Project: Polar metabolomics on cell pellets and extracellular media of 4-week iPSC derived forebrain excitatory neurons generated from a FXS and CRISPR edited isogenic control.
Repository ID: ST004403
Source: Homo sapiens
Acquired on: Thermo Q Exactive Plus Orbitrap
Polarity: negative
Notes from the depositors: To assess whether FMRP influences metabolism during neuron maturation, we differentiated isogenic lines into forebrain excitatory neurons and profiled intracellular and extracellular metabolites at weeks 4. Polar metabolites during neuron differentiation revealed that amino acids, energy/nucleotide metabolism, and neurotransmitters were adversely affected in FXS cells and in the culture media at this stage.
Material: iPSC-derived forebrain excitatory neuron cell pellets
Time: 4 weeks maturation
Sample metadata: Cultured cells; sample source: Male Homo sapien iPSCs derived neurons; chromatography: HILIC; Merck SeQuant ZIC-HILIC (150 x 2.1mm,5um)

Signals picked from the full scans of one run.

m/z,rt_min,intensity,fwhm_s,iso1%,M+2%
190.061,1.75,3.3e5,16,-,-
242.105,1.75,3.2e5,13,-,-
217.073,1.75,3.2e5,13,-,-
84.019,1.75,3.1e5,16,-,-
251.105,1.75,3.1e5,7,-,-
170.046,1.75,3.1e5,26,-,-
223.074,1.75,3.1e5,10,-,-
197.083,1.75,3.1e5,16,-,-
126.030,1.75,3.0e5,13,-,-
149.082,1.75,3.0e5,13,-,-
123.030,1.75,3.0e5,16,-,-
244.084,1.75,2.9e5,6,-,-
141.030,1.75,2.9e5,19,-,-
257.116,1.75,2.9e5,7,-,-
149.035,1.75,2.8e5,33,-,-
201.089,1.75,2.8e5,16,-,-
123.066,1.75,2.8e5,13,-,-
119.048,1.75,2.8e5,20,-,-
253.084,1.75,2.8e5,4,-,-
252.100,1.75,2.7e5,7,-,-
207.088,1.75,2.7e5,16,-,-
213.078,1.75,2.7e5,25,-,-
137.071,1.75,2.6e5,26,-,-
212.057,1.75,2.6e5,16,-,-
178.072,1.75,2.6e5,12,-,-
85.003,1.75,2.5e5,14,-,-
168.041,1.75,2.5e5,13,-,-
214.109,1.75,2.5e5,16,-,-
219.088,1.75,2.4e5,26,-,-
168.077,1.75,2.4e5,13,-,-
230.068,1.75,2.3e5,13,-,-
264.100,1.75,2.3e5,7,-,-
180.041,1.75,2.3e5,16,-,-
206.068,1.75,2.2e5,12,-,-
215.068,1.75,2.2e5,12,-,-
240.089,1.75,2.2e5,13,-,-
220.084,1.75,2.2e5,7,-,-
227.068,1.75,2.2e5,3,-,-
192.077,1.75,2.2e5,12,-,-
269.116,1.75,2.2e5,7,-,-
278.116,1.75,2.2e5,4,-,-
267.100,1.75,2.1e5,13,-,-
139.014,1.75,2.1e5,16,-,-
215.057,1.75,2.0e5,12,-,-
160.087,1.75,2.0e5,19,-,-
215.105,1.75,2.0e5,10,-,-
195.067,1.75,2.0e5,12,-,-
112.003,1.75,2.0e5,16,-,-
246.100,1.75,1.9e5,4,-,-
164.057,1.75,1.9e5,10,-,-
96.032,1.75,1.8e5,12,-,-
266.116,1.75,1.8e5,11,-,-
241.121,1.75,1.8e5,4,-,-
231.100,1.75,1.8e5,6,-,-
170.072,1.75,1.8e5,20,-,-
222.078,1.75,1.7e5,6,-,-
192.088,1.75,1.7e5,13,-,-
226.109,1.75,1.7e5,16,-,-
282.111,1.75,1.7e5,16,-,-
129.045,1.75,1.7e5,22,-,-
254.105,1.75,1.7e5,6,-,-
234.100,1.75,1.7e5,6,-,-
174.030,1.75,1.7e5,12,-,-
258.100,1.75,1.7e5,4,-,-
257.079,1.75,1.7e5,6,-,-
85.039,1.75,1.7e5,19,-,-
240.100,1.75,1.7e5,4,-,-
181.072,1.75,1.7e5,12,-,-
271.095,1.75,1.7e5,6,-,-
235.074,1.75,1.6e5,4,-,-
268.096,1.75,1.6e5,6,-,-
259.095,1.75,1.6e5,7,-,-
281.116,1.75,1.6e5,4,-,-
226.084,1.75,1.6e5,6,-,-
188.046,1.75,1.6e5,20,-,-
238.085,1.75,1.5e5,7,-,-
249.089,1.75,1.5e5,16,-,-
199.098,1.75,1.5e5,29,-,-
142.061,1.75,1.5e5,7,-,-
178.025,1.75,1.5e5,12,-,-
192.052,1.75,1.5e5,6,-,-
239.069,1.75,1.5e5,12,-,-
112.998,1.75,1.5e5,16,-,-
238.073,1.75,1.5e5,7,-,-
294.111,1.75,1.5e5,6,-,-
166.025,1.75,1.5e5,12,-,-
280.096,1.75,1.5e5,4,-,-
207.052,1.75,1.5e5,16,-,-
127.014,1.75,1.5e5,23,-,-
253.121,1.75,1.5e5,12,-,-
250.085,1.75,1.5e5,4,-,-
254.116,1.75,1.4e5,5,-,-
245.116,1.75,1.4e5,6,-,-
194.056,1.75,1.4e5,33,-,-
256.095,1.75,1.4e5,6,-,-
296.127,1.75,1.4e5,6,-,-
245.079,1.75,1.4e5,6,-,-
283.095,1.75,1.3e5,5,-,-
192.041,1.75,1.3e5,19,-,-
265.121,1.75,1.3e5,4,-,-
205.109,1.75,1.3e5,7,-,-
244.120,1.75,1.3e5,10,-,-
178.098,1.75,1.3e5,7,-,-
167.045,1.75,1.3e5,17,-,-
256.120,1.75,1.3e5,4,-,-
284.127,1.75,1.3e5,7,-,-
208.062,1.75,1.3e5,7,-,-
270.111,1.75,1.2e5,22,-,-
229.073,1.75,1.2e5,7,-,-
126.066,1.75,1.2e5,19,-,-
209.067,1.75,1.2e5,9,-,-
321.122,1.75,1.2e5,6,-,-
112.014,1.75,1.2e5,19,-,-
224.058,1.75,1.1e5,4,-,-
269.080,1.75,1.1e5,4,-,-
242.068,1.75,1.1e5,12,-,-
140.034,1.75,1.1e5,17,-,-
292.132,1.75,1.1e5,4,-,-
185.070,1.75,1.1e5,9,-,-
271.131,1.75,1.1e5,4,-,-
256.084,1.75,1.1e5,6,-,-
308.127,1.75,1.1e5,9,-,-
283.132,1.75,1.1e5,6,-,-
231.088,1.75,1.1e5,20,-,-
227.093,1.75,1.1e5,14,-,-
265.085,1.75,1.1e5,7,-,-
297.111,1.75,1.0e5,4,-,-
252.089,1.75,1.0e5,4,-,-
285.111,1.75,1.0e5,10,-,-
261.111,1.75,1.0e5,4,-,-
84.021,1.75,1.0e5,6,-,-
280.132,1.75,1.0e5,14,-,-
258.111,1.75,1.0e5,4,-,-
291.112,1.75,1.0e5,6,-,-
298.106,1.75,9.9e4,4,-,-
276.101,1.75,9.7e4,12,-,-
194.093,1.75,9.7e4,9,-,-
233.068,1.75,9.7e4,9,-,-
248.115,1.75,9.4e4,4,-,-
260.115,1.75,9.4e4,6,-,-
235.083,1.75,9.3e4,6,-,-
232.120,1.75,9.2e4,10,-,-
243.064,1.75,9.2e4,4,-,-
310.142,1.75,9.1e4,4,-,-
263.105,1.75,9.0e4,9,-,-
273.111,1.75,8.8e4,13,-,-
250.094,1.75,8.8e4,4,-,-
290.116,1.75,8.6e4,4,-,-
305.127,1.75,8.5e4,4,-,-
279.100,1.75,8.4e4,9,-,-
293.127,1.75,8.3e4,4,-,-
100.984,1.77,1.1e5,19,-,-
221.068,1.80,1.3e5,13,-,-
146.024,1.80,1.3e5,6,-,-
138.019,1.80,8.8e4,7,-,-
220.146,1.80,7.4e4,4,-,-
309.122,1.80,7.1e4,9,-,-
80.010,1.80,6.3e4,6,-,-
242.116,1.80,6.3e4,4,-,-
262.095,1.80,6.2e4,4,-,-
236.078,1.80,5.8e4,4,-,-
238.093,1.80,5.8e4,4,-,-
117.020,1.82,5.1e5,6,-,-
102.055,1.82,9.1e4,6,-,-
123.044,1.82,8.8e4,7,-,-
106.036,1.85,1.8e5,6,-,-
226.092,1.85,8.9e4,7,-,-
270.100,1.85,6.0e4,4,-,-
121.029,1.87,2.8e5,7,-,-
747.519,1.87,1.1e5,10,-,-
353.199,1.88,8.8e4,13,-,-
473.283,1.88,6.1e4,16,-,-
117.020,1.89,4.1e5,4,-,-
883.536,1.89,3.2e5,9,45,-
786.531,1.89,3.1e5,10,-,-
836.546,1.89,2.9e5,10,48,-
859.536,1.89,2.2e5,10,70,-
861.551,1.89,1.4e5,7,-,-
405.769,1.89,1.4e5,9,-,-
267.144,1.89,1.3e5,7,-,-
287.126,1.89,7.9e4,4,-,-
295.095,1.89,7.4e4,4,-,-
418.777,1.90,1.3e5,7,81,-
417.769,1.90,7.4e4,7,-,-
760.515,1.92,3.3e5,11,44,-
764.525,1.92,3.1e5,7,54,-
421.227,1.92,2.0e5,10,-,-
314.247,1.92,1.7e5,4,-,-
758.499,1.92,1.3e5,9,-,-
393.769,1.92,1.3e5,5,67,-
834.528,1.92,1.1e5,10,-,-
250.085,1.92,1.0e5,3,-,-
833.520,1.92,1.0e5,9,-,-
269.080,1.92,8.2e4,3,-,-
250.145,1.92,7.5e4,10,-,-
404.761,1.92,1.9e5,7,42,-
379.753,1.92,6.4e4,10,-,-
339.200,1.94,4.8e5,14,22,-
722.515,1.94,4.3e5,19,37,-
748.530,1.94,4.2e5,19,47,-
